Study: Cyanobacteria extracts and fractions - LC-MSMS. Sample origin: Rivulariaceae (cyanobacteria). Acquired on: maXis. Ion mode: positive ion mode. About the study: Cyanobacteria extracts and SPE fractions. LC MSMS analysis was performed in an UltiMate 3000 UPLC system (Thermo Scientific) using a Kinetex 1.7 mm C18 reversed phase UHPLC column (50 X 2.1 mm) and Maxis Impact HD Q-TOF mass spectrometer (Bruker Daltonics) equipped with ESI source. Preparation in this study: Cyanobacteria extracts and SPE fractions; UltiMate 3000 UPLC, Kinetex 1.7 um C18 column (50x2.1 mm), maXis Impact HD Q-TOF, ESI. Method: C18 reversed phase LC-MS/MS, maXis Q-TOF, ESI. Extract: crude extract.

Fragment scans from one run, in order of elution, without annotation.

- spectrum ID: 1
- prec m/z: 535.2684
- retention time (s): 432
223.0478 : 51, 225.0274 : 40, 266.9858 : 30, 281.0391 : 22, 284.9980 : 66,
299.0505 : 50, 355.0613 : 95, 356.0625 : 23, 433.1978 : 20, 434.2411 : 23,
435.2489 : 73, 436.2529 : 22, 447.2132 : 63, 448.2165 : 20, 506.2286 : 32,
507.2728 : 129, 508.2759 : 46, 535.2684 : 999

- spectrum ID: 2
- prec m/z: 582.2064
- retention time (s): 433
149.0220 : 143, 223.0470 : 153, 281.0384 : 147, 284.9958 : 141, 299.0510 : 357,
355.0623 : 348, 476.2190 : 197, 520.2449 : 243, 521.2510 : 315, 521.3190 : 162,
522.2543 : 166, 537.2818 : 148, 549.2490 : 999, 550.2504 : 582, 551.2589 : 232,
553.2791 : 264, 579.2576 : 515, 580.2634 : 287

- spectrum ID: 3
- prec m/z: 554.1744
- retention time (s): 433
73.0158 : 70, 207.0147 : 103, 223.0480 : 849, 224.0490 : 171, 225.0278 : 495,
226.0289 : 99, 266.9859 : 183, 281.0388 : 243, 284.9977 : 471, 285.9977 : 128,
286.9967 : 72, 299.0503 : 651, 300.0511 : 178, 301.0489 : 85, 355.0610 : 999,
356.0620 : 333, 357.0599 : 220, 371.0930 : 152

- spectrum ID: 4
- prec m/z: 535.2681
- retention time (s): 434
223.0478 : 43, 225.0276 : 38, 266.9865 : 25, 281.0388 : 18, 284.9982 : 62,
299.0506 : 42, 355.0618 : 89, 356.0625 : 20, 433.1970 : 17, 434.2415 : 19,
435.2489 : 60, 436.2526 : 19, 447.2138 : 57, 448.2173 : 19, 506.2300 : 27,
507.2726 : 116, 508.2756 : 43, 535.2684 : 999

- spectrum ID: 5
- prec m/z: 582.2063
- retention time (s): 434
145.0793 : 122, 149.0229 : 148, 167.0354 : 140, 223.0471 : 304, 281.0393 : 185,
284.9994 : 117, 299.0498 : 543, 300.0503 : 202, 355.0612 : 421, 356.0628 : 125,
371.0927 : 126, 520.2451 : 189, 548.2434 : 126, 549.2466 : 244, 550.2504 : 172,
551.2607 : 116, 579.2594 : 999, 580.2631 : 500

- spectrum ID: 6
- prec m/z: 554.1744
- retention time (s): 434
73.0159 : 86, 207.0152 : 130, 223.0479 : 830, 224.0488 : 168, 225.0276 : 518,
226.0282 : 96, 266.9866 : 182, 281.0391 : 223, 284.9980 : 476, 285.9987 : 122,
299.0505 : 679, 300.0511 : 175, 301.0486 : 102, 355.0614 : 999, 356.0621 : 356,
357.0595 : 216, 371.0926 : 154, 551.3904 : 140

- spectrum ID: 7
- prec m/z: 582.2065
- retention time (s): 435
105.0434 : 279, 133.0775 : 229, 145.0791 : 395, 149.0227 : 263, 157.0808 : 242,
223.0480 : 538, 225.0282 : 384, 281.0425 : 298, 284.9965 : 432, 299.0513 : 999,
300.0517 : 355, 355.0611 : 854, 356.0649 : 303, 520.2426 : 272, 548.2383 : 283,
579.2570 : 902, 579.3900 : 224, 580.2617 : 466

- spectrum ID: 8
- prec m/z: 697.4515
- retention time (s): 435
185.0240 : 6, 223.1118 : 9, 257.1615 : 10, 313.2648 : 13, 361.2615 : 6,
441.2054 : 145, 442.2092 : 34, 443.2158 : 6, 497.3054 : 73, 498.3075 : 23,
535.3940 : 10, 559.1259 : 10, 560.1294 : 6, 592.3062 : 17, 679.3149 : 6,
695.3916 : 11, 695.4492 : 9, 697.4510 : 999

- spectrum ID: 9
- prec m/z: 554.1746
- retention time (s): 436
73.0162 : 121, 207.0152 : 119, 223.0481 : 872, 224.0488 : 158, 225.0277 : 557,
226.0287 : 135, 266.9869 : 164, 281.0383 : 239, 284.9976 : 483, 285.9981 : 157,
286.9943 : 89, 299.0505 : 679, 300.0516 : 197, 301.0517 : 107, 355.0613 : 999,
356.0620 : 368, 357.0601 : 236, 371.0935 : 177

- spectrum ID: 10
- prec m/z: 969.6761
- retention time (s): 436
133.0632 : 8, 313.2617 : 12, 434.2973 : 6, 437.2004 : 5, 535.2667 : 36,
536.2731 : 15, 558.2505 : 7, 610.1808 : 6, 665.4725 : 5, 697.4545 : 6,
965.7136 : 5, 966.7098 : 5, 967.5881 : 10, 967.6605 : 8, 969.6757 : 999

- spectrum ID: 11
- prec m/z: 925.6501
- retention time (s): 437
921.6926 : 5, 925.6493 : 999

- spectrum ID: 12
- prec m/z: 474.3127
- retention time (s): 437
89.0309 : 7, 133.0628 : 9, 172.0945 : 9, 177.0937 : 13, 221.1181 : 7,
249.0975 : 6, 251.0383 : 9, 293.1399 : 25, 294.1489 : 13, 308.1698 : 6,
333.1841 : 6, 375.1901 : 6, 442.4045 : 10, 471.3140 : 20, 471.8012 : 9,
472.3125 : 13, 472.3572 : 13, 474.3133 : 999

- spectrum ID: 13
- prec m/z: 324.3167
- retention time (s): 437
69.0396 : 33, 71.0559 : 31, 83.0595 : 31, 86.0314 : 46, 88.0836 : 141,
121.0747 : 32, 142.0981 : 46, 156.1160 : 101, 170.1337 : 111, 184.1508 : 56,
198.1664 : 50, 212.1806 : 41, 226.2020 : 40, 254.2357 : 279, 255.2410 : 42,
282.3008 : 66, 306.3069 : 102, 324.3174 : 999

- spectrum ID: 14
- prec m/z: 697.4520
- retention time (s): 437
257.1647 : 22, 313.2704 : 17, 314.2688 : 12, 349.1868 : 11, 419.2250 : 12,
441.2044 : 153, 442.2089 : 35, 497.3059 : 66, 498.3139 : 21, 522.4457 : 124,
523.4485 : 27, 559.1354 : 12, 561.1272 : 11, 592.3080 : 12, 629.1786 : 15,
695.1115 : 18, 695.4492 : 11, 697.4510 : 999

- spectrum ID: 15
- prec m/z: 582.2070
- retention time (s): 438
107.0595 : 601, 109.0760 : 500, 119.0610 : 789, 121.0770 : 526, 133.0790 : 526,
145.0788 : 589, 149.0225 : 456, 159.0975 : 708, 171.0970 : 531, 183.0975 : 622,
185.1138 : 589, 223.0478 : 743, 251.1678 : 584, 299.0483 : 745, 355.0609 : 999,
558.0216 : 526, 579.2562 : 517, 579.4003 : 500

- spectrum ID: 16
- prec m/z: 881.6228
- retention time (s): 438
881.6229 : 999

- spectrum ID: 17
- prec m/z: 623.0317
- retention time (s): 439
289.9319 : 45, 331.9444 : 70, 351.9514 : 61, 353.9443 : 38, 393.9639 : 141,
413.9713 : 95, 415.9677 : 90, 455.9830 : 144, 457.9811 : 42, 475.9899 : 140,
477.9860 : 275, 540.0042 : 753, 541.0080 : 87, 558.0153 : 228, 621.3920 : 53,
623.0319 : 999

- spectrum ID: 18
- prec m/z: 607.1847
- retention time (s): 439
436.1133 : 87, 463.1385 : 143, 464.1417 : 72, 465.1499 : 199, 467.1509 : 64,
491.1333 : 119, 492.1402 : 72, 493.1389 : 70, 547.1616 : 73, 550.1492 : 98,
551.1931 : 176, 552.1949 : 82, 578.1777 : 75, 579.1896 : 405, 580.1892 : 186,
581.1852 : 172, 582.1868 : 62, 607.1844 : 999

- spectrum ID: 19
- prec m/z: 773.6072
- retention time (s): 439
116.0459 : 46, 184.0545 : 26, 265.2390 : 12, 333.2297 : 14, 380.3101 : 291,
381.3125 : 74, 382.3123 : 9, 398.3245 : 9, 439.3851 : 62, 440.3878 : 21,
635.4965 : 19, 636.5005 : 12, 755.5984 : 44, 756.5974 : 20, 757.6070 : 11,
771.5913 : 58, 773.6078 : 999

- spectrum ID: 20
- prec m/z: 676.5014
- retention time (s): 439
107.0569 : 44, 216.1785 : 98, 244.2153 : 68, 256.2525 : 88, 266.2708 : 136,
284.2865 : 127, 377.2024 : 42, 461.4674 : 58, 464.4422 : 119, 482.4531 : 999,
483.4557 : 245, 484.4587 : 57, 500.4657 : 236, 501.4665 : 45, 673.3086 : 51,
673.4533 : 67, 673.5068 : 85, 676.5067 : 156

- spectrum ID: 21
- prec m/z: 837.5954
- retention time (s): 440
837.5954 : 999

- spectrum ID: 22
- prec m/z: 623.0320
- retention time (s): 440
289.9317 : 49, 331.9441 : 93, 351.9518 : 55, 393.9636 : 165, 413.9710 : 95,
415.9653 : 117, 455.9836 : 144, 457.9789 : 41, 475.9903 : 142, 477.9850 : 258,
517.3253 : 36, 540.0038 : 732, 541.0076 : 100, 558.0142 : 244, 559.0186 : 36,
621.3915 : 48, 623.0316 : 999

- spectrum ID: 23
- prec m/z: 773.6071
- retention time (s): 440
116.0451 : 40, 184.0551 : 14, 265.2410 : 9, 333.2332 : 10, 380.3089 : 295,
381.3127 : 71, 382.3173 : 14, 398.3186 : 12, 439.3851 : 62, 440.3860 : 20,
755.5968 : 55, 756.5989 : 26, 771.5862 : 33, 773.6067 : 999

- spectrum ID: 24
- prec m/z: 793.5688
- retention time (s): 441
791.6268 : 5, 793.5681 : 999

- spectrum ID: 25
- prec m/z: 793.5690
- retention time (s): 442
172.0957 : 6, 184.0560 : 11, 415.1797 : 20, 416.1876 : 8, 597.4678 : 21,
669.4904 : 6, 736.5181 : 13, 790.5675 : 8, 791.5552 : 7, 791.6105 : 12,
793.5681 : 999

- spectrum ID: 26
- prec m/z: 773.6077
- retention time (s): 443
116.0451 : 43, 172.0950 : 14, 184.0553 : 18, 265.2404 : 13, 282.2657 : 10,
336.3174 : 10, 380.3091 : 295, 381.3125 : 87, 415.1831 : 18, 439.3837 : 69,
440.3887 : 19, 635.5021 : 10, 755.5959 : 50, 756.6010 : 22, 757.6067 : 9,
771.5936 : 17, 773.6075 : 999

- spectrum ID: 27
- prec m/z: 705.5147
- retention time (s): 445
223.0469 : 36, 225.0271 : 16, 281.0397 : 10, 299.0513 : 33, 355.0622 : 37,
356.0651 : 15, 357.0557 : 10, 359.0224 : 17, 429.0834 : 15, 499.4025 : 11,
508.4678 : 11, 621.5071 : 14, 641.4983 : 122, 642.5022 : 28, 657.4605 : 12,
663.4747 : 12, 703.4786 : 12, 705.5144 : 999

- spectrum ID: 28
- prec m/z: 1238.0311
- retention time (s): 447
97.0732 : 82, 111.0900 : 78, 125.1095 : 54, 139.1257 : 55, 141.0338 : 60,
389.4079 : 273, 390.4118 : 74, 407.4188 : 999, 408.4222 : 313, 409.4250 : 54,
425.4306 : 197, 426.4358 : 61, 443.4409 : 767, 444.4431 : 189, 623.2865 : 174,
641.4964 : 598, 642.5003 : 232, 645.2670 : 53

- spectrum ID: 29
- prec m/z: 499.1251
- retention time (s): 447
201.0386 : 14, 223.0444 : 29, 225.0299 : 16, 227.0253 : 18, 237.0678 : 40,
238.0624 : 30, 239.0637 : 53, 299.0492 : 14, 301.0533 : 26, 344.0085 : 16,
361.0218 : 41, 362.0141 : 17, 496.3314 : 12, 496.3903 : 15, 496.4466 : 15,
497.3705 : 18, 497.4488 : 19, 499.1244 : 999

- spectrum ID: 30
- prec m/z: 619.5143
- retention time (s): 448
97.0737 : 62, 393.9642 : 90, 407.4180 : 100, 413.9716 : 57, 415.9671 : 62,
455.9842 : 81, 475.9909 : 87, 477.9854 : 170, 540.0042 : 463, 545.2527 : 997,
546.2574 : 165, 558.0153 : 136, 564.2714 : 60, 573.2493 : 304, 574.2520 : 52,
605.2759 : 692, 606.2790 : 108, 617.4599 : 999

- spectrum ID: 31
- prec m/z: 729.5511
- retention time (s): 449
109.0731 : 7, 149.0232 : 13, 167.0346 : 7, 184.0558 : 10, 223.0449 : 7,
239.0800 : 13, 281.0382 : 8, 284.9964 : 6, 299.0482 : 12, 355.0635 : 30,
400.9762 : 10, 418.9868 : 11, 419.9915 : 9, 534.9687 : 12, 726.4761 : 19,
727.1201 : 7, 727.4877 : 11, 729.5508 : 999

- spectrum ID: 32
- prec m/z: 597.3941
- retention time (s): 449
109.0753 : 472, 119.0606 : 586, 133.0420 : 225, 133.0766 : 394, 147.0942 : 999,
161.1120 : 305, 171.0981 : 230, 173.1132 : 410, 183.0986 : 231, 185.1164 : 245,
197.1145 : 372, 201.1096 : 330, 223.1328 : 237, 299.0505 : 464, 494.1475 : 355,
550.1747 : 459, 568.1887 : 605, 595.4519 : 307

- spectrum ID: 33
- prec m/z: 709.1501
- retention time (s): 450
223.0482 : 5, 355.0655 : 12, 356.0598 : 11, 357.0590 : 14, 536.4623 : 11,
641.4965 : 23, 691.1422 : 11, 692.1366 : 5, 705.5109 : 10, 706.5195 : 9,
707.5335 : 5, 709.1497 : 999

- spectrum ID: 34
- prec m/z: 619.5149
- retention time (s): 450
97.0738 : 92, 111.0908 : 59, 141.0326 : 61, 331.9438 : 84, 351.9513 : 78,
393.9634 : 191, 407.4185 : 147, 413.9718 : 145, 415.9668 : 112, 455.9850 : 176,
475.9902 : 178, 477.9855 : 411, 540.0041 : 999, 541.0061 : 74, 545.2546 : 157,
558.0150 : 326, 605.2769 : 123, 617.4601 : 180

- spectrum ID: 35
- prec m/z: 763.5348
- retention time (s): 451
146.0228 : 356, 164.0348 : 778, 182.0262 : 181, 228.0349 : 341, 246.0473 : 191,
265.2043 : 437, 272.2461 : 839, 275.1887 : 282, 282.2309 : 180, 392.2375 : 231,
438.2431 : 591, 455.2721 : 228, 456.2563 : 263, 473.2815 : 206, 727.5131 : 294,
745.5240 : 999, 746.5269 : 481, 763.5339 : 460

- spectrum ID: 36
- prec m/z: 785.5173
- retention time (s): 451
184.0541 : 20, 313.2635 : 15, 594.4690 : 32, 595.4746 : 12, 622.4683 : 12,
623.4717 : 8, 640.4779 : 86, 641.4810 : 36, 642.4935 : 11, 697.4964 : 11,
723.5184 : 16, 724.5197 : 7, 764.5983 : 8, 767.5079 : 25, 768.5114 : 12,
782.6134 : 24, 783.6160 : 12, 785.5167 : 999

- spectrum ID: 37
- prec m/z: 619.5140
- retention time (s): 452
289.9319 : 45, 331.9444 : 90, 351.9520 : 64, 353.9488 : 43, 373.9570 : 40,
393.9651 : 195, 407.4180 : 53, 413.9717 : 127, 415.9671 : 121, 455.9833 : 170,
457.9805 : 53, 475.9902 : 186, 477.9849 : 356, 540.0043 : 999, 541.0059 : 82,
545.2531 : 63, 558.0148 : 300, 617.4581 : 77

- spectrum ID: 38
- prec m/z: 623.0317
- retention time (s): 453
269.9226 : 38, 289.9323 : 68, 331.9450 : 101, 351.9536 : 71, 353.9465 : 39,
393.9641 : 192, 413.9703 : 121, 415.9663 : 125, 455.9827 : 162, 457.9784 : 43,
475.9904 : 174, 477.9855 : 302, 478.9805 : 40, 540.0044 : 838, 541.0068 : 92,
545.2528 : 51, 558.0155 : 285, 623.0325 : 999

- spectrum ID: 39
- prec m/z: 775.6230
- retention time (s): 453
116.0453 : 38, 184.0544 : 73, 265.2383 : 10, 313.2607 : 9, 380.3092 : 289,
381.3131 : 80, 382.3138 : 10, 439.3832 : 65, 440.3908 : 18, 497.3051 : 16,
635.4995 : 21, 739.6077 : 9, 757.6093 : 66, 758.6158 : 40, 759.6179 : 16,
773.6064 : 121, 775.6234 : 999

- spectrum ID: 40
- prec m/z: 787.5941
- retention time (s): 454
184.0541 : 10, 785.5166 : 33, 787.5936 : 999

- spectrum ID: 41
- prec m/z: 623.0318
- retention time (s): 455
289.9312 : 54, 290.9150 : 38, 331.9437 : 78, 351.9509 : 53, 353.9472 : 47,
393.9644 : 160, 395.9584 : 41, 413.9711 : 99, 415.9664 : 104, 455.9824 : 132,
457.9771 : 51, 475.9899 : 157, 477.9855 : 300, 540.0038 : 845, 541.0055 : 84,
558.0150 : 243, 623.0318 : 999

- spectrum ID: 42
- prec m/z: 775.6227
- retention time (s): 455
116.0458 : 45, 184.0550 : 52, 380.3094 : 297, 381.3125 : 77, 439.3838 : 65,
440.3845 : 22, 497.3047 : 21, 569.3317 : 15, 635.4991 : 44, 636.5028 : 22,
637.3931 : 14, 678.4300 : 14, 719.4362 : 44, 757.6129 : 60, 758.6131 : 29,
761.4781 : 13, 773.6060 : 99, 775.6224 : 999

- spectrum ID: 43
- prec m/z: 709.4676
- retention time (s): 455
264.2532 : 46, 282.2689 : 137, 283.2696 : 44, 300.2809 : 64, 508.4664 : 47,
509.4723 : 24, 526.4805 : 281, 527.4858 : 99, 536.4666 : 29, 544.4924 : 100,
545.4941 : 31, 585.4131 : 40, 641.4959 : 66, 693.4720 : 42, 706.5203 : 23,
707.1688 : 29, 707.5202 : 58, 709.4670 : 999

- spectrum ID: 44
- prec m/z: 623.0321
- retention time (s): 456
287.9343 : 33, 289.9310 : 59, 290.9175 : 35, 331.9441 : 84, 333.9398 : 34,
351.9526 : 72, 353.9480 : 37, 393.9646 : 181, 413.9706 : 106, 415.9666 : 106,
455.9841 : 143, 457.9806 : 51, 475.9898 : 176, 477.9855 : 287, 540.0037 : 811,
541.0059 : 92, 558.0148 : 268, 623.0314 : 999

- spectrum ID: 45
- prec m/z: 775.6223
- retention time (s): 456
116.0457 : 32, 184.0542 : 33, 265.2407 : 14, 380.3091 : 311, 381.3111 : 77,
382.3175 : 14, 439.3847 : 68, 440.3891 : 25, 497.3071 : 25, 635.5002 : 80,
636.5032 : 36, 719.4334 : 27, 727.5654 : 42, 728.5668 : 19, 757.6121 : 55,
758.6156 : 27, 773.6041 : 103, 775.6227 : 999

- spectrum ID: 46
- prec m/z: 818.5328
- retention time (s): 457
89.0306 : 12, 133.0606 : 19, 144.0533 : 22, 177.0947 : 13, 184.0549 : 44,
259.1884 : 10, 305.1992 : 26, 313.2648 : 22, 355.0613 : 20, 356.0609 : 13,
427.8332 : 11, 429.8354 : 18, 585.4124 : 11, 815.5074 : 11, 816.0402 : 12,
816.1545 : 12, 816.5613 : 26, 818.5324 : 999

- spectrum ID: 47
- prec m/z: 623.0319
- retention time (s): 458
289.9317 : 48, 290.9150 : 42, 331.9455 : 99, 351.9514 : 90, 353.9468 : 42,
393.9638 : 183, 395.9591 : 41, 413.9709 : 136, 415.9668 : 129, 455.9827 : 170,
457.9773 : 61, 475.9901 : 186, 477.9855 : 344, 478.9871 : 40, 540.0045 : 929,
541.0060 : 111, 558.0162 : 290, 623.0320 : 999

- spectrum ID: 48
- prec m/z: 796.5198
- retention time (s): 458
133.0640 : 15, 144.0551 : 10, 166.0694 : 10, 177.0903 : 8, 184.0545 : 24,
188.0861 : 10, 313.2604 : 5, 314.2344 : 6, 540.4931 : 12, 585.4147 : 7,
629.4514 : 9, 655.5129 : 8, 793.5074 : 10, 793.5632 : 9, 794.0422 : 13,
794.4944 : 10, 794.5450 : 37, 796.5192 : 999

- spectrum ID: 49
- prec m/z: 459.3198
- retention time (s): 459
121.0405 : 19, 135.0574 : 26, 135.0933 : 21, 145.0765 : 23, 147.0605 : 22,
165.0467 : 24, 165.0700 : 22, 177.1101 : 67, 207.0139 : 19, 223.0485 : 60,
225.0280 : 104, 225.1130 : 22, 281.0398 : 51, 299.0502 : 111, 457.3136 : 25,
457.3488 : 18, 457.3951 : 25, 459.3210 : 999

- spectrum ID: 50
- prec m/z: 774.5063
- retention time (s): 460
184.0557 : 35, 286.2632 : 22, 309.2324 : 27, 380.3068 : 108, 381.3117 : 20,
438.2427 : 16, 439.3844 : 28, 635.4994 : 43, 645.5187 : 21, 679.4061 : 14,
686.5645 : 14, 727.5641 : 111, 728.5700 : 47, 759.5411 : 36, 760.5463 : 13,
771.6011 : 15, 772.5192 : 14, 774.5059 : 999

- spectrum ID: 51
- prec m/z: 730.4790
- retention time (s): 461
89.0308 : 5, 133.0632 : 9, 144.0539 : 7, 166.0695 : 6, 177.0934 : 7,
728.0001 : 8, 728.4934 : 7, 730.4788 : 999

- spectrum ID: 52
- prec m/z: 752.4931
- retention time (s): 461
133.0626 : 19, 144.0527 : 10, 166.0713 : 11, 177.0934 : 9, 180.0688 : 15,
313.2650 : 8, 333.1815 : 7, 380.3142 : 13, 473.1526 : 10, 576.5006 : 7,
708.9636 : 8, 739.5986 : 11, 749.4464 : 9, 749.5348 : 16, 750.0086 : 7,
750.4435 : 9, 750.5305 : 18, 752.4922 : 999

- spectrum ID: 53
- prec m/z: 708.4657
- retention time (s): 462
133.0626 : 9, 166.0704 : 6, 177.0934 : 7, 708.4652 : 999

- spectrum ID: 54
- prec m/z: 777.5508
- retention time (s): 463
146.0225 : 115, 164.0348 : 343, 228.0343 : 116, 265.2037 : 188, 275.1880 : 127,
286.2622 : 354, 380.3094 : 258, 392.2368 : 109, 438.2440 : 268, 455.2702 : 122,
456.2560 : 143, 473.2811 : 107, 584.5250 : 130, 741.5298 : 172, 759.5387 : 486,
760.5424 : 249, 775.6236 : 999, 777.5499 : 222

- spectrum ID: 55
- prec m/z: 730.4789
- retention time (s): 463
166.0684 : 10, 184.0546 : 9, 188.0859 : 7, 276.2180 : 7, 369.1072 : 11,
401.1262 : 10, 686.4467 : 6, 713.5234 : 8, 714.5362 : 9, 715.4569 : 7,
727.4554 : 9, 727.5262 : 13, 727.5831 : 8, 728.0037 : 7, 728.4888 : 10,
728.5286 : 10, 728.6140 : 13, 730.4789 : 999

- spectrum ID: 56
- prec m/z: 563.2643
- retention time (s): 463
161.1112 : 37, 171.0957 : 45, 203.1253 : 35, 205.1413 : 41, 313.2698 : 46,
329.0740 : 55, 473.3446 : 39, 503.2424 : 999, 504.2438 : 358, 505.2431 : 79,
531.2372 : 661, 532.2391 : 195, 533.2465 : 69, 535.2715 : 49, 560.1306 : 314,
561.1294 : 463, 561.3745 : 84, 563.2632 : 424

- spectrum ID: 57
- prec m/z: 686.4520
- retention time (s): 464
89.0310 : 7, 133.0618 : 7, 166.0699 : 7, 686.4521 : 999

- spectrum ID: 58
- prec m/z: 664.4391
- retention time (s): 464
89.0312 : 8, 133.0628 : 19, 144.0553 : 7, 166.0705 : 6, 177.0924 : 10,
188.0852 : 5, 433.4356 : 9, 664.4381 : 999

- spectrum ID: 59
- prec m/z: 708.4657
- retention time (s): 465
133.0624 : 12, 144.0552 : 10, 188.0846 : 8, 313.2553 : 8, 365.2942 : 27,
367.3082 : 12, 510.4858 : 26, 511.4886 : 61, 512.4918 : 9, 528.4965 : 11,
529.5008 : 24, 530.4942 : 8, 642.4323 : 11, 664.4415 : 24, 664.9395 : 9,
705.4952 : 18, 706.5032 : 14, 708.4662 : 999

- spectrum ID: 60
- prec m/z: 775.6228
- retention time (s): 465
116.0458 : 46, 184.0551 : 41, 282.2681 : 47, 380.3093 : 311, 381.3125 : 72,
439.3846 : 64, 440.3880 : 30, 584.5226 : 58, 602.5319 : 25, 639.3712 : 45,
687.5270 : 50, 688.5352 : 25, 696.4474 : 49, 757.6138 : 59, 758.6151 : 32,
759.5383 : 34, 773.6081 : 64, 775.6227 : 999

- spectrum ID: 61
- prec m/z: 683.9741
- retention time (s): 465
89.0309 : 999, 133.0635 : 808, 144.0540 : 843, 166.0700 : 874, 177.0940 : 518,
188.0841 : 455, 210.0983 : 403, 232.1145 : 654, 324.2440 : 712, 341.3376 : 399,
377.2061 : 498, 594.3228 : 512, 595.3237 : 586, 681.3270 : 686, 681.4749 : 484,
682.3338 : 483, 682.4588 : 451, 683.9697 : 371

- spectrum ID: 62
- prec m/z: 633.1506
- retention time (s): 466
223.0482 : 28, 224.0486 : 12, 225.0440 : 18, 227.0247 : 8, 284.9970 : 14,
285.9973 : 9, 286.9958 : 15, 299.0511 : 21, 300.0528 : 13, 301.0486 : 20,
355.0610 : 30, 356.0628 : 32, 357.0598 : 64, 358.0588 : 19, 359.0204 : 8,
361.0186 : 11, 373.0911 : 14, 633.1500 : 999

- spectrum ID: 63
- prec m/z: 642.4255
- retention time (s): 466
89.0312 : 5, 133.0630 : 9, 177.0924 : 6, 639.1455 : 14, 639.3084 : 6,
639.4048 : 6, 639.4418 : 6, 640.1459 : 8, 642.4247 : 999

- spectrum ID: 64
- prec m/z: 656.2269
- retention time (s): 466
223.0478 : 267, 225.0280 : 83, 239.0798 : 153, 266.9852 : 91, 281.0391 : 85,
284.9978 : 239, 285.9995 : 89, 299.0515 : 276, 355.0619 : 999, 356.0618 : 390,
357.0595 : 245, 359.0193 : 203, 371.0936 : 239, 429.0836 : 89, 594.4101 : 87,
653.4161 : 112, 653.4904 : 103, 654.4337 : 378

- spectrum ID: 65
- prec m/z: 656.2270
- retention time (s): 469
149.0229 : 89, 167.0358 : 112, 223.0483 : 274, 225.0280 : 96, 239.0795 : 157,
266.9853 : 134, 281.0384 : 112, 284.9982 : 345, 285.9996 : 100, 299.0511 : 311,
300.0504 : 95, 355.0623 : 999, 356.0622 : 416, 357.0588 : 234, 359.0220 : 182,
371.0932 : 239, 418.9876 : 80, 653.4772 : 104

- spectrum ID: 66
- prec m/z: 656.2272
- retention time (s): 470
149.0231 : 90, 167.0343 : 88, 223.0488 : 296, 225.0286 : 134, 266.9871 : 125,
281.0391 : 100, 284.9982 : 286, 299.0504 : 209, 300.0517 : 91, 355.0611 : 999,
356.0614 : 300, 357.0595 : 158, 359.0188 : 147, 371.0947 : 178, 372.0977 : 83,
429.0791 : 107, 541.1193 : 82, 653.4783 : 187

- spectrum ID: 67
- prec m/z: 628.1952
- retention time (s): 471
73.0163 : 73, 223.0480 : 491, 224.0494 : 102, 225.0285 : 215, 266.9867 : 125,
281.0395 : 138, 284.9982 : 363, 285.9984 : 89, 299.0511 : 433, 300.0516 : 110,
341.0097 : 100, 355.0613 : 999, 356.0623 : 351, 357.0598 : 196, 359.0204 : 233,
360.0211 : 77, 371.0930 : 194, 429.0839 : 96

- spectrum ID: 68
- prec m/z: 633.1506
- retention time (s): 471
223.0483 : 30, 224.0493 : 14, 225.0441 : 18, 227.0243 : 8, 283.0368 : 9,
284.9984 : 18, 285.9989 : 10, 286.9952 : 18, 299.0515 : 20, 300.0516 : 14,
301.0490 : 19, 355.0618 : 33, 356.0613 : 28, 357.0598 : 55, 358.0589 : 17,
361.0178 : 15, 373.0914 : 11, 633.1503 : 999

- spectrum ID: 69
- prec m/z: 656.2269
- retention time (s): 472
73.0156 : 117, 149.0239 : 147, 167.0359 : 128, 223.0472 : 340, 239.0815 : 108,
281.0392 : 135, 284.9979 : 247, 285.9979 : 126, 299.0506 : 312, 355.0611 : 999,
356.0604 : 325, 357.0609 : 292, 359.0237 : 149, 371.0935 : 302, 429.0903 : 101,
579.2630 : 169, 653.2950 : 206, 653.4709 : 183

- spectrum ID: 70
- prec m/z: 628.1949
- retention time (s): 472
223.0479 : 474, 224.0491 : 104, 225.0278 : 216, 266.9864 : 120, 281.0389 : 142,
284.9975 : 344, 285.9983 : 90, 297.0711 : 72, 299.0506 : 422, 300.0514 : 124,
341.0082 : 81, 355.0613 : 999, 356.0623 : 338, 357.0598 : 193, 359.0206 : 248,
360.0205 : 72, 371.0926 : 196, 429.0825 : 89

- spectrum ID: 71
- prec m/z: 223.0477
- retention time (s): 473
73.0159 : 61, 151.0027 : 50, 164.9628 : 32, 169.0150 : 59, 189.0036 : 42,
190.9829 : 659, 191.9835 : 92, 192.9813 : 47, 196.9561 : 53, 207.0153 : 804,
208.0157 : 97, 208.9951 : 999, 209.9942 : 136, 210.9922 : 94

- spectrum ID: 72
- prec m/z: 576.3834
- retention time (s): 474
73.0161 : 11, 133.0628 : 19, 166.0693 : 10, 177.0908 : 13, 221.0663 : 11,
239.0808 : 27, 266.9830 : 18, 284.9977 : 21, 299.0474 : 18, 300.0504 : 15,
355.0640 : 83, 356.0596 : 38, 407.4167 : 14, 573.4345 : 15, 574.3706 : 12,
574.4583 : 14, 574.4911 : 14, 576.3835 : 999

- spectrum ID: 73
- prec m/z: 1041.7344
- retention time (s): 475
1041.7345 : 999

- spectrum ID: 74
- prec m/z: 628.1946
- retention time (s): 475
73.0162 : 59, 223.0479 : 518, 224.0476 : 85, 225.0278 : 183, 266.9862 : 125,
281.0396 : 129, 284.9977 : 288, 285.9987 : 84, 299.0509 : 406, 300.0521 : 122,
341.0085 : 89, 355.0616 : 999, 356.0631 : 286, 357.0595 : 172, 359.0205 : 256,
360.0194 : 60, 371.0940 : 202, 429.0818 : 84
